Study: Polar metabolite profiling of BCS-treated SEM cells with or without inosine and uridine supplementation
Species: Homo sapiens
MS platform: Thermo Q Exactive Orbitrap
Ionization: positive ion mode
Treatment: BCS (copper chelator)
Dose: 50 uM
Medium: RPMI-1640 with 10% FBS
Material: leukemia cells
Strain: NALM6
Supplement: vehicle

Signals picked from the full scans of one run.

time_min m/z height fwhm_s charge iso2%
0.13 209.096 1.1e5 11 - -
0.13 338.368 9.4e4 11 - -
0.17 425.362 1.2e5 25 - -
0.17 221.096 1.0e5 15 - -
0.19 537.192 7.0e5 27 1 -
0.19 593.598 1.3e5 9 - -
0.19 285.298 9.6e4 12 - -
0.19 114.055 8.6e4 96 - -
0.21 139.123 1.8e5 23 - -
0.21 421.128 1.3e5 27 - -
0.21 404.121 8.9e4 19 - -
0.23 312.182 1.5e5 14 - -
0.23 319.078 1.5e5 23 - -
0.23 271.115 1.2e5 27 - -
0.23 421.322 1.0e5 14 - -
0.23 322.318 8.6e4 13 - -
0.23 540.326 7.9e4 9 - -
0.23 239.128 7.7e4 93 - -
0.23 287.090 7.4e4 26 - -
0.23 238.122 6.8e4 9 - -
0.25 367.376 1.3e5 25 - -
0.27 336.105 1.5e5 21 - -
0.27 195.186 1.4e5 23 - -
0.27 153.139 1.1e5 10 - -
0.27 538.163 9.4e4 39 - -
0.27 395.995 8.9e4 96 - -
0.27 234.091 8.0e4 15 - -
0.29 283.078 7.6e5 34 1 -
0.29 167.154 1.5e5 19 - -
0.29 252.102 9.6e4 17 - -
0.29 216.159 9.3e4 7 - -
0.29 277.179 6.2e4 23 - -
0.31 751.408 1.1e5 44 - -
0.31 223.217 1.1e5 15 - -
0.31 128.034 7.5e4 8 - -
0.31 172.097 5.4e4 10 - -
0.31 211.133 5.2e4 11 - -
0.33 243.206 7.3e4 19 - -
0.35 550.510 9.1e4 93 - -
0.35 127.050 7.5e4 83 - -
0.35 686.437 6.6e4 10 - -
0.35 269.079 6.5e4 14 - -
0.35 152.071 6.0e4 7 - -
0.35 100.076 5.6e4 18 - -
0.37 299.257 6.7e4 10 - -
0.37 114.066 6.1e4 19 - -
0.37 144.138 5.4e4 6 - -
0.39 647.400 1.1e5 18 - -
0.41 170.096 1.1e5 100 - -
0.41 156.077 7.1e4 78 - -
0.41 296.258 5.9e4 14 - -
0.43 272.098 1.4e5 29 - -
0.43 269.114 9.9e4 14 - -
0.43 537.536 6.1e4 20 - -
0.43 403.232 6.1e4 25 - -
0.45 267.083 4.0e5 42 1 -
0.45 271.106 2.7e5 29 - -
0.45 156.081 1.9e5 27 - -
0.45 290.240 8.1e4 94 - -
0.45 237.169 6.9e4 17 - -
0.45 215.183 6.7e4 30 - -
0.47 85.076 2.3e5 18 - -
0.47 98.071 1.1e5 18 - -
0.47 184.112 1.0e5 27 - -
0.47 147.055 1.0e5 38 - -
0.47 413.021 9.8e4 91 - -
0.47 516.426 5.6e4 10 - -
0.49 145.076 2.3e5 21 - -
0.49 475.414 1.1e5 73 - -
0.49 191.164 5.9e4 13 - -
0.49 331.339 5.5e4 10 - -
0.51 246.242 3.6e5 24 - -
0.51 367.132 8.7e4 25 - -
0.51 151.112 5.9e4 18 - -
0.51 167.081 5.7e4 21 - -
0.53 648.517 8.3e4 93 - -
0.53 141.091 6.4e4 23 - -
0.53 179.143 5.9e4 14 - -
0.55 274.274 9.4e5 26 1 -
0.55 330.336 2.7e5 36 - -
0.55 218.211 2.6e5 25 - -
0.55 621.494 6.3e4 8 - -
0.55 586.540 5.2e4 8 - -
0.59 548.504 1.0e6 100 1 -
0.59 71.938 2.8e5 73 - -
0.59 183.138 8.7e4 77 - -
0.59 222.112 5.6e4 23 - -
0.61 71.939 9.9e5 52 - -
0.61 241.154 1.0e5 92 - -
0.61 251.000 7.6e4 78 - -
0.61 285.205 5.5e4 12 - -
0.63 647.514 1.4e5 97 - -
0.63 620.490 1.2e5 98 - -
0.63 72.162 8.8e4 96 - -
0.63 247.246 7.4e4 16 - -
0.63 448.363 6.4e4 18 - -
0.63 81.070 6.3e4 16 - -
0.63 297.242 5.7e4 20 - -
0.63 117.102 5.2e4 22 - -
0.65 358.367 5.9e5 72 1 -
